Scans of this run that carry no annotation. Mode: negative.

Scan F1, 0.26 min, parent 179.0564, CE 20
mass/charge	Relative intensity
137.0244	0.792
152.0085	1.000

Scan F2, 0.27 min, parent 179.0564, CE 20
mass/charge	Relative intensity
167.0260	1.000

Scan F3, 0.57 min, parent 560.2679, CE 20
mass/charge	Relative intensity
126.0005	0.543
287.0665	0.686
303.1271	0.543
309.0713	0.571
444.2054	1.000

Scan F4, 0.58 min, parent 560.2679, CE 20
mass/charge	Relative intensity
112.9332	0.450
161.0332	0.950
172.9589	0.675
194.9980	0.450
209.0626	0.750
256.0357	1.000
341.0530	0.575

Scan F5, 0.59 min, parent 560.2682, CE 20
mass/charge	Relative intensity
110.0602	1.000
137.0029	0.465
160.8408	0.628
262.8585	1.000
322.1263	0.442
502.1632	0.465
515.1855	0.488
546.2008	0.768

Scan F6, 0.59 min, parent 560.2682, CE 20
mass/charge	Relative intensity
104.0582	0.727
170.8726	0.606
203.0113	0.606
203.0782	0.909
253.0074	0.545
298.2170	0.576
424.2047	1.000

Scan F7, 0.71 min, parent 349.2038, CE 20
mass/charge	Relative intensity
118.9354	0.168
175.1124	0.168
177.1310	0.280
191.1405	0.224
193.1591	0.598
219.1728	0.206
241.1952	0.224
257.1936	0.448
259.1797	0.178
269.1825	0.505
287.2136	0.271
288.2008	1.000
289.1984	0.206
305.2210	0.374

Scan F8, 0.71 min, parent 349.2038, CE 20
mass/charge	Relative intensity
115.0297	0.122
132.0547	0.133
164.0778	0.139
173.8949	0.122
177.1174	0.411
177.1332	0.583
183.0738	0.150
231.1764	0.150
231.1982	0.111
249.1878	0.133
253.1498	0.261
259.2077	0.133
269.1910	1.000
270.1891	0.139
285.1747	0.328
287.2141	0.517

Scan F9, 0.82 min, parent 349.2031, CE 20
mass/charge	Relative intensity
100.9392	0.660
177.1246	1.000
204.9563	0.377
247.1990	0.453
259.2061	0.812
269.2054	0.377
287.2049	0.916

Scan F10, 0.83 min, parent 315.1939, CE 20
mass/charge	Relative intensity
131.0475	0.428
132.0569	0.393
138.0306	0.625
176.8387	0.411
177.1219	0.464
215.1844	1.000
255.9052	0.464
271.2096	0.393
272.2053	0.357
274.2280	0.696

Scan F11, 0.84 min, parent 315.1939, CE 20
mass/charge	Relative intensity
147.0386	0.333
211.8446	1.000
243.2082	0.452
269.2019	1.000
287.2049	0.746
288.2014	0.302

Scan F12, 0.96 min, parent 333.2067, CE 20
mass/charge	Relative intensity
147.0832	0.577
215.1804	0.423
246.1906	1.000
289.2115	0.186
289.2265	0.227

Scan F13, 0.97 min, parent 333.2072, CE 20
mass/charge	Relative intensity
197.1020	0.972
253.1858	0.833
260.2069	0.556
271.2048	1.000
271.2568	0.778

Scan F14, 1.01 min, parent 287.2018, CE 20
mass/charge	Relative intensity
107.0499	0.055
109.0595	0.083
123.0797	0.115
123.1599	0.048
132.0599	0.131
145.0727	0.048
147.0494	0.119
175.1135	0.046
177.1257	0.145
187.0881	0.085
193.1600	0.069
215.1861	0.053
241.1557	0.050
242.2005	0.050
243.1955	0.170
244.1837	0.069
257.1490	0.076
257.1922	0.319
259.2155	0.378
269.1884	0.083
271.1689	0.273
287.1989	1.000

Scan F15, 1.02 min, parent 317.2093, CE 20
mass/charge	Relative intensity
151.0408	0.489
247.2075	0.532
269.2045	0.575
272.2091	1.000
304.2009	0.638

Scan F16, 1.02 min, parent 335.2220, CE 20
mass/charge	Relative intensity
111.0469	1.000
299.1953	0.266
307.2326	0.481

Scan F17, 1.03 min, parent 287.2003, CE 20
mass/charge	Relative intensity
131.0440	0.072
134.0230	0.042
134.0663	0.078
135.0549	0.135
145.0625	0.070
149.1337	0.062
169.1049	0.062
175.1106	0.054
191.1455	0.042
216.1558	0.080
227.1409	0.040
231.1718	0.048
231.1854	0.040
233.1777	0.042
241.1954	0.048
243.1786	0.327
245.1753	0.116
257.1914	0.040
259.2076	0.667
260.2090	0.185
269.1917	0.084
287.1994	1.000

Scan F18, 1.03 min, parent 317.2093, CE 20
mass/charge	Relative intensity
178.8533	0.408
215.1830	0.673
259.2088	0.551
271.2127	1.000
273.2144	0.428
287.1985	0.857
289.1789	0.367
299.2241	0.367

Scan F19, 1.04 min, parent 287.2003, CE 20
mass/charge	Relative intensity
105.9190	0.059
119.0438	0.088
131.0483	0.073
131.0569	0.081
157.0723	0.142
158.0381	0.031
162.0719	0.119
175.1106	0.063
177.8573	0.042
191.1436	0.032
194.0269	0.032
198.1122	0.036
217.1599	0.064
231.1880	0.046
232.1862	0.073
257.1936	0.046
259.2029	0.408
260.2112	0.107
261.2345	0.092
269.2016	0.107
287.2046	1.000

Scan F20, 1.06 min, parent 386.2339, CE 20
mass/charge	Relative intensity
229.1494	0.025
254.1916	0.031
254.2190	0.021
268.1949	0.021
295.1804	0.021
298.2148	1.000
299.2163	0.158
301.1927	0.038
312.2401	0.021
322.2186	0.032
324.2369	0.073
331.0491	0.037
343.2176	0.021
357.2303	0.025

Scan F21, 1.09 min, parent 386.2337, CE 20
mass/charge	Relative intensity
106.0558	0.062
177.1328	0.081
180.1027	0.056
207.1728	0.056
254.1864	0.112
281.1988	0.104
281.2145	0.090
286.0988	0.062
289.2348	0.084
298.2010	0.256
298.2274	1.000
299.2248	0.319
299.8076	0.070
310.7461	0.084
322.2179	0.098
324.2345	0.386
342.2354	0.190
358.2369	0.232
363.2003	0.134

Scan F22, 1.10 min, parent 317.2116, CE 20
mass/charge	Relative intensity
111.0457	0.493
148.9005	0.275
198.0986	0.333
233.1918	0.478
245.1836	0.348
259.2121	0.348
271.2061	1.000
281.1946	0.580

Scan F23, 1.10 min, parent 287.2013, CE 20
mass/charge	Relative intensity
107.0499	0.120
130.0709	0.114
136.0522	0.079
139.0227	0.088
144.8753	0.108
145.0721	0.617
160.0573	0.102
160.1711	0.678
177.1359	0.298
186.1350	0.137
191.1378	0.094
193.1607	0.187
198.0987	0.105
215.1022	0.085
215.1341	0.102
229.1633	0.129
243.1665	0.254
259.2027	0.231
260.2091	0.108
261.2165	0.079
269.2074	0.290
287.2042	1.000

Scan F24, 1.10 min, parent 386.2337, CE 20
mass/charge	Relative intensity
139.0155	0.090
164.0673	0.045
168.0434	0.057
191.1386	0.067
197.0819	0.047
219.1564	0.122
254.1944	0.165
289.0703	0.177
296.2105	0.070
298.2170	1.000
298.2562	0.075
298.3207	0.439
299.2156	0.162
299.2444	0.122
316.2208	0.072
322.2182	0.062
323.2008	0.047
324.2335	0.070
325.2348	0.167
332.1967	0.082
356.2206	0.152
371.9338	0.047

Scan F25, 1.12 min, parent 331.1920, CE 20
mass/charge	Relative intensity
143.0457	0.293
147.0769	0.217
191.1519	0.391
205.1491	0.359
215.1388	0.457
231.1714	0.370
241.2061	0.217
243.2106	0.272
256.1772	0.620
259.2202	0.217
261.2144	0.380
269.1863	0.783
269.2086	0.489
270.2043	0.272
331.1883	1.000

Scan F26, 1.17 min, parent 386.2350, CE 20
mass/charge	Relative intensity
112.9285	0.094
120.0418	0.210
137.0275	0.088
155.0776	0.039
162.0518	0.053
162.0925	0.059
234.1334	0.055
265.0474	0.081
268.1951	0.061
280.2066	0.132
280.2180	0.311
281.2253	0.147
282.1711	0.049
298.2222	1.000
298.2665	0.110
299.2101	0.049
299.2317	0.096
306.2210	0.069
322.2068	0.041
324.2274	0.106
324.2501	0.098
343.2148	0.088

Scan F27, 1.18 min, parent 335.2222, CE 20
mass/charge	Relative intensity
270.1893	1.000

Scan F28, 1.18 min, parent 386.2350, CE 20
mass/charge	Relative intensity
106.0700	0.092
132.0338	1.000
180.1074	0.226
200.0716	0.084
213.1710	0.126
219.1699	0.084
280.2157	0.216
282.2129	0.113
294.2234	0.271
298.1858	0.132
298.2149	0.910
299.2141	0.116
306.2147	0.168
307.2210	0.084
312.2008	0.492
322.2268	0.224
323.2297	0.182
324.2236	0.163
324.2454	0.189
325.2415	0.137
356.2171	0.405
386.2392	0.505

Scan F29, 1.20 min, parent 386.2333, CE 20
mass/charge	Relative intensity
129.0614	0.038
134.9248	0.043
219.0863	1.000
219.1240	0.043
219.1788	0.194
219.2086	0.108
280.2133	0.103
280.2316	0.124
281.2153	0.072
298.2198	0.671
298.8903	0.052
299.2145	0.173
301.9553	0.078
322.2141	0.065
322.2344	0.040
324.2364	0.177
325.2389	0.078
326.2405	0.048
342.2535	0.099
356.2242	0.324
357.2422	0.250
386.2319	0.188

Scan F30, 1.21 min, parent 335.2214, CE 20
mass/charge	Relative intensity
302.2008	1.000

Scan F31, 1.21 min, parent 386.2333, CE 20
mass/charge	Relative intensity
138.0898	0.491
148.0402	0.137
156.0824	0.152
215.1472	0.101
219.1731	0.289
276.1658	0.167
278.1915	0.117
280.2182	0.649
290.8866	0.127
294.9351	0.122
298.2168	1.000
298.2313	0.248
299.2280	0.668
316.2226	0.167
322.2292	0.456
323.2197	0.127
324.2328	0.316
324.2450	0.111
325.2549	0.106
344.2540	0.101
356.2254	0.542
359.1549	0.137

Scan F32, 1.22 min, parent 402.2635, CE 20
mass/charge	Relative intensity
106.0697	0.268
106.1121	0.232
158.0909	0.141
163.1074	0.141
177.1309	1.000
177.1451	0.169
193.1696	0.232
219.1758	0.239
263.1706	0.148
265.2296	0.190
282.2244	0.296
294.2179	0.404
294.2364	0.155
296.2213	0.141
308.2190	0.197
312.2342	0.958
313.2011	0.127
331.1352	0.218

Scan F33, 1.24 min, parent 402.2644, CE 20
mass/charge	Relative intensity
106.0682	0.200
131.0468	0.100
136.0180	0.107
139.0378	0.080
145.0525	0.123
169.0881	0.170
177.1315	0.223
204.1334	0.263
205.1611	0.213
235.1673	0.163
282.1894	0.143
286.2578	0.190
292.2058	0.123
294.2203	0.090
298.1426	0.087
298.2102	0.147
299.2246	0.466
310.2167	0.193
312.2339	1.000
330.2461	0.127
339.2094	0.093
402.2642	0.959

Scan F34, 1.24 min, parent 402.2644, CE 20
mass/charge	Relative intensity
106.0635	0.179
140.0120	0.308
153.9164	0.173
162.8384	0.173
163.1053	0.468
172.1000	0.263
177.1244	0.455
177.1368	0.455
178.1306	0.494
194.1638	0.365
264.1771	0.205
268.2177	0.218
279.2038	0.173
292.2008	0.173
298.2139	1.000
298.2356	0.212
306.2285	0.465
312.2437	0.660
314.2280	0.724
316.2225	0.353
329.2228	0.288
357.1543	0.167

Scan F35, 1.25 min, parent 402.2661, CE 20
mass/charge	Relative intensity
106.0687	0.334
123.0675	0.050
177.1166	0.055
177.1341	0.092
179.1389	0.087
268.2178	0.089
269.2020	0.133
278.1939	0.064
280.2121	0.117
281.2225	0.078
294.2208	0.087
296.1924	0.069
296.2285	0.092
298.2286	0.073
300.9706	0.055
310.2111	0.231
312.2240	0.420
313.2326	0.073
317.2202	0.236
357.2187	0.087
361.1805	0.078
402.2643	1.000

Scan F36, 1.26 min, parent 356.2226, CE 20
mass/charge	Relative intensity
155.9565	0.150
256.2154	0.198
277.7862	0.120
283.2224	0.180
287.2021	0.258
312.2339	0.198
313.2377	0.180
356.2202	1.000

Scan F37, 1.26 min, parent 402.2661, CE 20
mass/charge	Relative intensity
106.0688	0.177
138.0193	0.032
146.9246	0.025
191.0032	0.032
210.1765	0.024
219.1846	0.032
240.1674	0.023
266.2024	0.038
272.2047	0.035
279.1982	0.023
279.2173	0.024
281.1836	0.025
282.2242	0.029
292.2140	0.036
294.2250	0.037
295.2073	0.041
297.2060	0.037
312.2337	0.085
313.2284	0.072
313.2459	0.040
370.2417	0.023
402.2643	1.000

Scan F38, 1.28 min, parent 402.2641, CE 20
mass/charge	Relative intensity
106.0680	0.084
107.0715	0.027
116.0513	0.054
161.0324	0.047
162.0912	0.029
177.1287	0.050
196.0679	0.049
231.1579	0.062
265.1744	0.034
269.1943	0.026
294.2303	0.089
295.2286	0.053
296.1868	0.054
310.3587	0.106
312.2329	0.223
312.2485	0.071
313.2343	0.091
314.2127	0.070
316.2337	0.027
357.2285	0.059
376.2153	0.039
402.2618	1.000

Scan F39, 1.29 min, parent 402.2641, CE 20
mass/charge	Relative intensity
106.0624	0.051
107.0738	0.026
121.0408	0.031
150.0480	0.041
193.1568	0.084
194.1702	0.041
219.1841	0.082
257.1748	0.026
279.2030	0.051
282.1851	0.058
282.2237	0.027
285.2090	0.072
298.2017	0.029
311.1808	0.050
311.2266	0.029
312.2199	0.048
312.2407	0.051
313.2432	0.100
326.0849	0.047
342.2696	0.044
357.1960	0.205
402.2655	1.000

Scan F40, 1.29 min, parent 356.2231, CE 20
mass/charge	Relative intensity
123.0302	0.039
124.0467	0.039
243.0305	0.027
292.2070	0.027
300.2228	0.039
312.2258	0.107
326.2051	0.029
356.2198	1.000

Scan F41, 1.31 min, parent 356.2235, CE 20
mass/charge	Relative intensity
108.0490	0.079
110.0998	0.038
134.9632	0.043
208.0505	0.046
228.1458	0.076
294.2357	0.089
308.1971	0.038
313.2364	0.032
322.1792	0.171
356.2202	1.000

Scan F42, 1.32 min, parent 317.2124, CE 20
mass/charge	Relative intensity
111.0461	0.412
215.1665	0.160
215.1813	0.647
219.1707	0.595
219.2444	0.504
231.1718	0.214
243.1858	0.183
259.2062	0.351
261.2383	0.221
269.1866	0.229
271.2119	1.000
273.2244	0.336
289.1852	0.145
289.2198	0.237
299.1973	0.176

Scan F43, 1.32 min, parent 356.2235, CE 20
mass/charge	Relative intensity
111.0474	0.031
132.0762	0.029
148.0369	0.037
152.9011	0.122
163.0636	0.048
228.0637	0.043
265.1755	0.043
268.9153	0.028
287.9065	0.038
298.2079	0.042
312.2284	0.029
314.2357	0.052
340.2216	0.049
356.2275	1.000

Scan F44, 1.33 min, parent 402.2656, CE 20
mass/charge	Relative intensity
106.0651	0.089
112.0387	0.113
124.0404	0.089
137.0411	0.103
151.0074	0.123
193.1688	0.172
195.0306	0.113
281.1891	0.291
282.2384	0.443
286.2030	0.094
294.2249	0.232
312.2274	0.227
313.2370	0.458
321.0752	0.266
356.2220	0.286
357.2269	0.163
370.2523	0.261
402.2641	1.000

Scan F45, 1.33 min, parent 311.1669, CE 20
mass/charge	Relative intensity
119.0456	0.230
120.0597	0.060
120.9068	0.020
148.0445	0.040
183.0086	1.000
184.0185	0.124
184.0660	0.155
185.0065	0.030
199.0265	0.026
239.0808	0.126
247.2080	0.086
282.1176	0.025
295.1261	0.021
311.1712	0.398

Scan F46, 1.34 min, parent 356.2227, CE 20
mass/charge	Relative intensity
160.0088	0.340
196.9385	0.868
214.8804	0.641
216.1436	1.000
242.0669	0.358
282.2258	0.585
299.2196	0.792
312.2355	0.358

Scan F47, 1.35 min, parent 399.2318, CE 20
mass/charge	Relative intensity
106.0688	0.547
108.0428	0.220
123.0307	0.808
136.0553	0.247
158.0972	0.227
177.1303	0.601
208.1121	0.280
208.1647	0.180
211.1119	0.200
278.1901	0.167
294.2280	0.234
298.1016	0.207
298.2130	0.154
298.2284	0.240
299.2130	0.447
310.2177	0.267
312.2413	0.174
320.2307	0.154
356.2196	1.000
357.2292	0.721
358.2379	0.247
362.3137	0.287

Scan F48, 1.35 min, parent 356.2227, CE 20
mass/charge	Relative intensity
143.0657	0.158
151.0491	0.162
356.2234	1.000

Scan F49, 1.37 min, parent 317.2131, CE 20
mass/charge	Relative intensity
111.0497	0.717
176.8502	0.384
193.1551	0.247
215.1829	1.000
219.1820	0.606
243.1300	0.272
243.1774	0.384
258.1990	0.656
259.2041	0.408
262.1723	0.371
270.1978	0.433
289.2217	0.297
290.2289	0.359
317.2096	0.779

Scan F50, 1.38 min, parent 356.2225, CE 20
mass/charge	Relative intensity
178.9002	0.229
312.2323	0.349
356.2210	1.000

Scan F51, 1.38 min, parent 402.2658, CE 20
mass/charge	Relative intensity
106.0660	0.225
152.1160	0.079
164.0681	0.076
175.0947	0.086
177.1211	0.057
296.1901	0.057
298.2189	0.063
312.2427	0.332
313.2397	0.209
321.2519	0.057
340.2488	0.063
370.2310	0.063
402.2668	1.000

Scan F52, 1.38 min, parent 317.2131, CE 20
mass/charge	Relative intensity
112.0435	0.281
122.0712	0.547
215.1712	0.328
233.1860	0.438
254.1736	0.625
270.1847	1.000
270.2046	0.328

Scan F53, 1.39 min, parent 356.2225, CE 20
mass/charge	Relative intensity
116.0508	0.926
312.2331	1.000

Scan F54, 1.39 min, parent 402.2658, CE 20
mass/charge	Relative intensity
155.9923	0.471
162.0832	0.279
177.1211	0.353
205.1604	0.588
273.2184	0.485
282.1951	0.603
283.2155	0.294
284.2368	0.309
294.2102	0.588
299.2217	0.721
300.2128	0.397
312.2303	1.000
313.2296	0.632
356.2209	0.324

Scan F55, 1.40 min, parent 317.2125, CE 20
mass/charge	Relative intensity
177.1201	0.779
177.1418	0.338
213.1280	0.427
215.1815	0.985
233.1862	1.000
271.2066	0.632
317.2163	0.738

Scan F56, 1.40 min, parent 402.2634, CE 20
mass/charge	Relative intensity
99.9195	0.200
106.0701	0.170
127.9209	0.193
136.0202	0.259
177.1280	0.326
193.1608	0.378
267.2086	1.000
282.2216	0.370
298.2151	0.148
300.2435	0.133
310.2080	0.200
312.2401	0.326
313.2576	0.156
331.7739	0.156
357.2162	0.267

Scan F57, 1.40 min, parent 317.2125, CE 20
mass/charge	Relative intensity
261.2242	1.000

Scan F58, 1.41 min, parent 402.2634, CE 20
mass/charge	Relative intensity
116.0498	0.292
134.0635	0.222
177.1329	0.352
205.1583	0.319
219.1945	0.208
246.8378	0.181
273.1908	0.222
292.2219	0.236
298.2172	0.153
298.2316	0.130
302.0623	0.144
311.2251	0.204
312.2402	0.975
313.2517	0.269
321.2154	0.125
327.2468	0.107
402.2592	1.000

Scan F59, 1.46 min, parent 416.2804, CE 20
mass/charge	Relative intensity
134.0637	0.195
149.1271	0.082
150.0557	0.055
157.0478	0.126
159.1020	0.110
185.9492	0.055
205.1610	0.403
217.1611	0.107
243.8889	0.123
280.2012	0.049
298.2097	0.205
299.2040	0.107
299.2228	0.241
300.2283	0.058
316.2189	0.079
324.2195	0.068
416.2750	1.000

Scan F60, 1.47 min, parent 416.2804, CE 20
mass/charge	Relative intensity
140.0692	0.045
151.0571	0.047
177.1171	0.093
219.1699	0.075
280.1927	0.056
298.2138	0.166
299.2162	0.105
312.2307	0.152
416.2863	1.000

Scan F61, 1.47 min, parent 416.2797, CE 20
mass/charge	Relative intensity
109.9521	0.106
138.0921	0.066
164.0804	0.139
193.1664	0.066
205.1656	0.059
270.2296	0.083
280.1884	0.063
298.2217	0.435
300.2223	0.092
356.2068	0.079
370.2322	0.178
374.2537	0.063
416.2811	1.000

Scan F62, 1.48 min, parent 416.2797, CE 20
mass/charge	Relative intensity
106.0686	0.038
137.0824	0.127
180.8874	0.034
187.8567	0.054
205.1594	0.053
282.2198	0.053
298.2196	0.245
299.2077	0.033
299.2376	0.038
301.2182	0.040
308.2459	0.080
312.2283	0.049
326.2336	0.049
343.0815	0.067
370.2413	0.143
416.2754	1.000

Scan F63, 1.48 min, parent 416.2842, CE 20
mass/charge	Relative intensity
108.0434	0.060
120.0844	0.102
173.9314	0.100
180.8953	0.135
235.1897	0.183
254.1996	0.050
271.2171	0.135
280.2058	0.073
282.1663	0.054
282.2220	0.205
289.1754	0.056
298.2139	0.195
298.2379	0.042
326.2652	0.039
342.2286	0.083
372.2976	0.093
416.2883	1.000

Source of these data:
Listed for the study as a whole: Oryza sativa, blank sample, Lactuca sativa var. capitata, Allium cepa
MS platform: Waters Xevo G2 Q-Tof
Run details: tissue: spike inflorescence; organism: Zingiber mioga
Dataset: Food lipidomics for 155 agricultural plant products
